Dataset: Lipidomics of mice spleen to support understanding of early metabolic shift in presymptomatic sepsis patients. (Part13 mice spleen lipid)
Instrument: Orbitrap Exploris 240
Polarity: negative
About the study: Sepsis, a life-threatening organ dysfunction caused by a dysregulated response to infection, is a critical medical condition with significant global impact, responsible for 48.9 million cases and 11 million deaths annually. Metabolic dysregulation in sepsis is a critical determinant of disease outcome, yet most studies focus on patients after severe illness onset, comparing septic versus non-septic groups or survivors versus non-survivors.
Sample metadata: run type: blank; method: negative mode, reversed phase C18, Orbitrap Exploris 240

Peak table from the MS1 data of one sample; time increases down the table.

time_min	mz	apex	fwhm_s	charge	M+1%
3.75	521.845	2.6e4	11	-	-
3.76	314.079	5.3e4	11	-	-
3.76	719.148	4.3e4	4	1	55
3.76	387.097	3.9e4	5	-	-
3.76	867.129	3.8e4	3	-	-
3.76	805.196	3.0e4	10	-	-
3.76	886.053	2.8e4	3	-	-
3.76	320.876	2.4e4	36	-	-
3.77	430.860	5.6e4	43	-	-
3.77	541.838	4.1e4	7	-	-
3.77	315.075	3.8e4	7	-	-
3.77	462.879	2.7e4	41	-	-
3.77	304.925	2.4e4	5	-	-
3.77	589.833	2.3e4	27	-	-
3.78	323.997	3.0e4	33	-	-
3.79	587.978	3.1e4	141	-	-
3.83	458.861	2.5e4	19	-	-
3.83	379.156	2.4e4	11	-	-
3.83	551.800	2.4e4	10	-	-
3.83	203.060	2.3e4	6	-	-
3.83	504.804	2.3e4	6	-	-
3.86	460.875	2.9e4	28	-	-
3.86	566.146	2.8e4	10	-	-
3.87	363.892	2.5e4	3	-	-
3.87	367.906	2.3e4	36	-	-
3.88	644.788	3.0e4	48	-	-
3.88	293.884	2.7e4	18	-	-
3.89	513.169	2.4e4	46	-	-
3.91	493.111	4.6e4	66	-	-
3.91	306.919	2.7e4	29	-	-
3.93	565.281	4.6e4	19	-	-
3.93	426.103	2.3e4	17	-	-
3.94	535.289	3.5e4	79	-	-
3.95	450.844	2.8e4	22	-	-
3.96	503.066	2.8e4	50	-	-
3.96	774.809	2.4e4	13	-	-
3.99	277.821	2.4e4	28	-	-
3.99	307.856	2.3e4	23	-	-
4.00	258.916	2.5e4	27	-	-
4.00	379.935	2.3e4	13	-	-
4.01	289.938	3.8e4	5	-	-
4.01	491.359	2.7e4	35	-	-
4.01	651.104	2.3e4	7	-	-
4.03	384.195	3.4e4	3	-	-
4.03	246.853	2.3e4	17	-	-
4.03	736.015	2.3e4	6	-	-
4.03	821.066	2.3e4	7	-	-
4.04	383.189	4.9e4	5	-	-
4.04	402.163	3.1e4	5	-	-
4.04	458.129	2.9e4	45	-	-
4.04	355.158	2.9e4	10	-	-
4.04	504.116	2.5e4	5	-	-
4.04	331.979	2.3e4	13	-	-
4.04	693.789	2.3e4	21	-	-
4.04	790.783	2.3e4	8	-	-
4.04	441.892	2.3e4	13	-	-
4.05	223.886	5.7e4	83	-	-
4.05	566.835	3.3e4	59	-	-
4.05	442.110	3.3e4	7	-	-
4.05	495.221	3.2e4	5	-	-
4.07	564.829	2.4e4	13	-	-
4.11	573.789	3.5e4	28	-	-
4.13	696.794	2.4e4	6	-	-
4.14	718.005	5.0e4	4	1	50
4.14	709.109	4.7e4	4	-	-
4.14	728.034	2.9e4	3	-	-
4.16	660.825	2.5e4	75	-	-
4.17	750.050	4.5e4	3	-	-
4.17	739.157	3.3e4	4	-	-
4.18	551.800	2.5e4	13	-	-
4.18	328.881	2.3e4	42	-	-
4.19	883.057	2.4e4	9	-	-
4.20	589.833	3.1e4	17	-	-
4.20	233.931	2.5e4	11	-	-
4.22	634.761	2.5e4	12	-	-
4.24	491.830	2.5e4	24	-	-
4.24	566.146	2.4e4	20	-	-
4.25	712.773	2.6e4	5	-	-
4.26	877.216	2.9e4	34	-	-
4.26	234.912	2.4e4	38	-	-
4.27	680.756	2.3e4	27	-	-
4.28	520.832	2.3e4	20	-	-
4.29	790.782	2.5e4	4	-	-
4.29	387.097	2.4e4	17	-	-
4.31	445.085	2.5e4	13	-	-
4.31	411.881	2.5e4	13	-	-
4.31	560.886	2.4e4	5	-	-
4.32	473.851	4.0e4	54	-	-
4.32	874.160	2.5e4	13	-	-
4.32	728.813	2.5e4	6	-	-
4.32	585.821	2.4e4	3	-	-
4.33	238.932	2.5e4	40	-	-
4.36	777.020	4.2e4	7	-	-
4.37	756.962	4.2e4	6	-	-
4.37	686.773	2.5e4	29	-	-
4.38	644.786	3.4e4	6	-	-
4.38	359.871	3.3e4	11	-	-
4.39	573.789	2.6e4	15	-	-
4.40	757.959	3.2e4	7	-	-
4.40	439.888	2.9e4	125	-	-
4.41	213.870	3.2e4	19	-	-
4.41	576.175	2.9e4	58	-	-
4.41	660.000	2.3e4	12	-	-
4.42	307.935	5.8e4	3	-	-
4.42	361.889	5.4e4	5	-	-
4.42	488.828	4.0e4	12	-	-
4.42	293.884	3.9e4	7	-	-
4.42	367.906	3.8e4	6	-	-
4.42	252.916	3.1e4	6	-	-
4.42	680.756	3.0e4	14	-	-
4.42	233.930	3.0e4	7	-	-
4.42	314.736	2.7e4	13	-	-
4.42	281.950	2.4e4	35	-	-
4.42	299.919	2.4e4	12	-	-
4.43	651.104	2.5e4	11	-	-
4.43	298.156	2.4e4	13	-	-
4.44	603.809	3.0e4	18	-	-
4.46	436.877	2.3e4	15	-	-
4.46	258.916	2.3e4	5	-	-
4.47	233.915	3.3e4	137	-	-
4.47	500.141	2.5e4	3	-	-
4.48	462.117	2.9e4	42	-	-
4.48	634.761	2.5e4	10	-	-
4.49	262.857	2.5e4	25	-	-
4.49	247.840	2.5e4	47	-	-
4.50	458.861	2.8e4	80	-	-
4.50	393.172	2.6e4	28	-	-
4.52	564.344	5.3e4	4	-	-
4.53	622.856	3.3e4	95	-	-
4.53	626.253	2.7e4	25	-	-
4.54	514.833	2.9e4	7	-	-
4.55	508.816	2.7e4	17	-	-
4.55	248.850	2.6e4	33	-	-
4.55	661.997	2.4e4	9	-	-
4.55	306.919	2.4e4	24	-	-
4.55	229.881	2.3e4	22	-	-
4.57	745.138	3.3e4	27	-	-
4.57	208.936	2.3e4	34	-	-
4.58	712.774	2.9e4	20	-	-
4.59	201.822	3.1e4	11	-	-
4.59	211.949	2.9e4	38	-	-
4.60	608.193	2.8e4	52	-	-
4.61	596.010	3.2e4	70	-	-
4.62	381.859	3.0e4	29	-	-
4.62	443.831	2.7e4	24	-	-
4.63	576.802	4.0e4	6	-	-
4.63	265.887	3.6e4	34	-	-
4.63	223.899	3.2e4	15	-	-
4.63	243.947	2.8e4	11	-	-
4.63	589.833	2.6e4	22	-	-
4.63	573.789	2.4e4	18	-	-
4.64	329.085	2.3e4	11	-	-
4.65	566.146	3.3e4	25	-	-
4.65	712.838	2.4e4	6	-	-
4.67	492.831	2.7e4	7	-	-
4.67	436.877	2.5e4	7	-	-
4.69	362.940	3.3e4	23	-	-
4.69	312.856	2.5e4	28	-	-
4.69	790.782	2.3e4	10	-	-
4.70	227.494	2.5e4	40	-	-
4.70	216.781	2.4e4	6	-	-
4.70	513.169	2.3e4	9	-	-
4.71	234.912	2.5e4	17	-	-
4.72	391.887	4.5e4	73	-	-
4.72	634.761	3.0e4	19	-	-
4.73	314.735	3.7e4	3	-	-
4.73	367.907	3.5e4	13	-	-
4.73	342.825	2.7e4	16	-	-
4.73	229.881	2.6e4	11	-	-
4.73	635.760	2.4e4	9	-	-
4.73	244.849	2.3e4	19	-	-
4.74	655.159	3.4e4	34	-	-
4.74	280.905	2.9e4	17	-	-
4.74	254.924	2.8e4	24	-	-
4.74	460.875	2.5e4	23	-	-
4.75	387.097	3.5e4	12	-	-
4.75	280.941	2.3e4	47	-	-
4.77	743.139	4.3e4	98	-	-
4.77	660.824	3.3e4	59	-	-
4.77	793.168	3.2e4	5	-	-
4.78	902.113	5.6e4	6	1	91
4.78	905.113	3.4e4	5	-	-
4.78	794.168	2.8e4	4	-	-
4.79	306.919	3.1e4	14	-	-
4.79	924.024	2.9e4	3	-	-
4.80	795.165	3.5e4	5	-	-
4.80	503.066	3.0e4	10	-	-
4.81	564.829	3.1e4	25	-	-
4.82	384.875	2.9e4	29	-	-
4.82	712.839	2.4e4	15	-	-
4.84	500.846	2.3e4	15	-	-
4.85	566.835	3.1e4	26	-	-
4.87	354.913	3.1e4	11	-	-
4.87	563.832	3.1e4	20	-	-
4.87	281.950	2.8e4	19	-	-
4.87	544.184	2.7e4	9	-	-
4.87	680.755	2.3e4	9	-	-
4.88	298.156	2.4e4	32	-	-
4.89	275.906	3.6e4	11	-	-
4.89	491.829	2.4e4	19	-	-
4.91	241.883	2.3e4	23	-	-
4.91	671.797	2.3e4	9	-	-
4.92	447.106	2.5e4	29	-	-
4.93	603.810	2.9e4	34	-	-
4.93	686.772	2.8e4	3	-	-
4.93	566.774	2.4e4	7	-	-
4.96	436.877	2.8e4	14	-	-
4.98	774.808	3.1e4	61	-	-
4.98	520.833	3.0e4	13	-	-
4.98	309.895	2.9e4	11	-	-
4.98	210.884	2.7e4	18	-	-
4.99	450.844	2.5e4	62	-	-
5.00	521.991	3.3e4	43	-	-
5.01	236.759	3.4e4	15	-	-
5.02	315.075	2.4e4	17	-	-
5.02	634.762	2.3e4	5	-	-
5.03	280.825	3.4e4	41	-	-
5.03	234.912	2.6e4	9	-	-
5.03	693.790	2.5e4	16	-	-
5.04	514.834	2.9e4	5	-	-
5.04	521.845	2.4e4	14	-	-
5.04	504.864	2.3e4	9	-	-
5.04	515.115	2.3e4	3	-	-
5.05	564.148	2.8e4	16	-	-
5.05	387.097	2.4e4	13	-	-
5.05	530.867	2.3e4	7	-	-
5.06	588.820	3.0e4	27	-	-
5.06	445.109	2.7e4	30	-	-
5.07	233.155	2.5e4	19	-	-
5.07	706.759	2.4e4	10	-	-
5.09	299.919	2.8e4	5	-	-
5.09	650.801	2.5e4	6	-	-
5.09	651.103	2.4e4	7	-	-
5.09	617.226	2.4e4	48	-	-
5.11	716.778	2.4e4	5	-	-
5.12	262.857	2.7e4	26	-	-
5.13	281.950	2.6e4	7	-	-
5.13	223.848	2.5e4	37	-	-
5.13	371.841	2.5e4	16	-	-
5.13	563.832	2.3e4	23	-	-
5.13	281.854	2.3e4	29	-	-
5.14	354.913	3.1e4	56	-	-
5.14	203.060	2.9e4	26	-	-
5.14	362.941	2.8e4	19	-	-
5.14	520.832	2.4e4	7	-	-
5.15	686.772	2.6e4	10	-	-
5.17	544.840	2.3e4	11	-	-
5.18	589.833	2.7e4	17	-	-
5.20	291.200	3.0e4	60	-	-
5.21	366.906	2.4e4	8	-	-
5.21	491.830	2.4e4	13	-	-
5.22	211.949	2.7e4	22	-	-
5.22	210.884	2.5e4	13	-	-
5.22	436.877	2.5e4	8	-	-
5.23	293.884	3.1e4	5	-	-
5.23	462.879	2.4e4	20	-	-
5.23	500.845	2.3e4	5	-	-
5.24	328.881	2.5e4	17	-	-
5.25	248.850	2.7e4	19	-	-
5.25	637.765	2.5e4	10	-	-
5.25	247.840	2.4e4	36	-	-
5.26	227.795	4.2e4	6	-	-
5.27	212.911	5.7e4	6	-	-
5.27	234.912	2.3e4	12	-	-
5.31	393.172	2.5e4	17	-	-
5.31	660.000	2.4e4	7	-	-
5.31	836.778	2.3e4	28	-	-
5.32	439.889	2.9e4	7	-	-
5.32	281.950	2.9e4	6	-	-
5.32	631.818	2.8e4	19	-	-
5.32	315.075	2.6e4	27	-	-
5.33	566.835	3.7e4	15	-	-
5.33	644.788	3.1e4	38	-	-
5.33	564.149	2.3e4	9	-	-
5.33	686.773	2.3e4	10	-	-
5.34	696.793	2.3e4	12	-	-
5.35	362.940	2.3e4	13	-	-
5.37	251.787	2.5e4	22	-	-
5.39	505.802	3.1e4	27	3	72
5.39	307.856	2.8e4	45	-	-
5.39	514.833	2.8e4	29	-	-
5.39	784.765	2.4e4	18	-	-
5.40	272.959	2.6e4	38	-	-
5.41	227.796	2.5e4	34	-	-
5.42	243.947	2.4e4	9	-	-
5.42	238.932	2.4e4	29	-	-
5.43	802.053	2.5e4	3	-	-
5.43	783.992	2.3e4	4	-	-
5.43	569.846	2.3e4	13	-	-
5.43	774.808	2.3e4	3	-	-
5.44	822.069	5.7e4	3	1	45
5.44	792.024	5.1e4	5	1	62
5.44	783.128	4.5e4	5	-	-
5.44	576.175	3.3e4	81	-	-
5.44	309.895	2.6e4	41	-	-
5.44	419.075	2.6e4	9	-	-
5.45	273.918	3.2e4	42	-	-
5.45	795.022	3.2e4	5	-	-
5.45	796.020	3.0e4	5	-	-
5.45	247.983	3.0e4	10	-	-
5.45	280.905	2.6e4	32	-	-
5.46	457.879	3.8e4	56	-	-
5.46	635.760	3.7e4	5	-	-
5.46	223.899	2.7e4	62	-	-
5.46	690.779	2.5e4	6	-	-
5.47	277.821	3.5e4	16	-	-
5.47	566.145	2.8e4	22	-	-
5.47	445.109	2.6e4	6	-	-
5.47	227.494	2.3e4	21	-	-
5.47	309.174	2.3e4	17	-	-
5.47	515.115	2.3e4	34	-	-
5.51	744.140	3.0e4	109	-	-
5.51	491.829	2.5e4	9	-	-
5.51	621.788	2.3e4	12	-	-
5.51	878.217	2.3e4	5	-	-
5.52	706.758	2.5e4	13	-	-
5.53	644.786	3.3e4	6	-	-
5.53	587.978	2.3e4	13	-	-
5.53	617.226	2.3e4	45	-	-
5.54	655.159	2.8e4	28	-	-
5.55	660.826	2.3e4	4	-	-
5.55	308.936	2.3e4	11	-	-
5.56	596.010	2.8e4	29	-	-
5.56	755.762	2.6e4	6	-	-
5.57	696.792	3.2e4	7	-	-
5.57	462.116	3.1e4	9	-	-
5.57	220.986	2.4e4	6	-	-
5.58	460.875	2.8e4	35	-	-
5.60	439.888	2.9e4	13	-	-
5.60	686.773	2.6e4	11	-	-
5.60	381.859	2.5e4	24	-	-
5.61	212.911	4.0e4	44	-	-
5.61	331.979	2.3e4	8	-	-
5.61	227.492	2.3e4	15	-	-
5.62	247.840	3.0e4	70	-	-
5.63	361.889	3.9e4	8	-	-
5.63	238.858	2.9e4	8	-	-
5.63	680.757	2.8e4	6	-	-
5.63	500.844	2.4e4	9	-	-
5.63	511.962	2.3e4	25	-	-
5.64	712.774	2.9e4	28	-	-
5.65	634.761	3.2e4	10	-	-
5.65	393.172	2.3e4	24	-	-
5.66	550.798	5.7e4	3	-	-
5.66	608.331	2.6e4	17	-	-
5.66	595.121	2.5e4	22	-	-
5.66	304.940	2.5e4	11	-	-
5.67	359.973	4.2e4	17	-	-
5.71	831.978	3.6e4	10	-	-
5.72	541.839	3.4e4	168	-	-
5.72	362.941	2.9e4	5	-	-
5.72	520.832	2.7e4	9	-	-
5.73	850.039	4.5e4	11	-	-
5.73	201.822	2.6e4	27	-	-
5.74	827.983	4.1e4	9	-	-
5.74	722.795	3.5e4	112	-	-
5.74	660.824	3.2e4	15	-	-
5.74	439.888	2.8e4	24	-	-
5.75	208.936	3.1e4	51	-	-
5.75	832.979	2.8e4	5	-	-
5.75	211.949	2.4e4	9	-	-
5.75	387.097	2.4e4	3	-	-
5.76	829.980	5.5e4	10	1	67
5.76	626.253	3.6e4	51	-	-
5.76	234.912	3.0e4	22	-	-
5.76	564.148	2.7e4	9	-	-
5.77	848.041	5.2e4	10	1	66
5.77	828.983	3.6e4	9	-	-
5.77	514.833	3.4e4	10	-	-
5.78	655.159	3.2e4	4	1	55
5.78	257.768	3.2e4	12	-	-
5.79	831.115	4.6e4	11	-	-
5.79	254.917	2.5e4	9	-	-
5.81	327.921	3.4e4	74	-	-
5.81	956.075	3.3e4	12	-	-
5.81	458.862	3.0e4	5	-	-
5.81	450.845	2.5e4	23	-	-
5.81	491.829	2.4e4	10	-	-
5.81	247.983	2.4e4	5	-	-
5.81	306.859	2.3e4	6	-	-
5.82	384.875	3.7e4	23	-	-
5.82	436.877	2.9e4	17	-	-
5.82	836.778	2.4e4	7	-	-
5.83	631.818	2.3e4	15	-	-
5.83	696.794	2.3e4	19	-	-
5.84	513.169	2.8e4	32	-	-
5.84	307.856	2.8e4	23	-	-
5.84	587.978	2.7e4	15	-	-
5.85	462.878	2.4e4	4	-	-
5.85	362.940	2.3e4	9	-	-
5.86	212.929	2.8e4	57	-	-
5.87	573.789	2.7e4	13	-	-
5.87	564.830	2.7e4	3	-	-
5.87	784.764	2.6e4	17	-	-
5.88	213.870	3.5e4	9	-	-
5.88	622.856	3.3e4	40	-	-
5.88	635.759	2.4e4	9	-	-
5.89	216.781	2.6e4	11	-	-
5.89	595.122	2.4e4	9	-	-
5.89	411.881	2.3e4	15	-	-
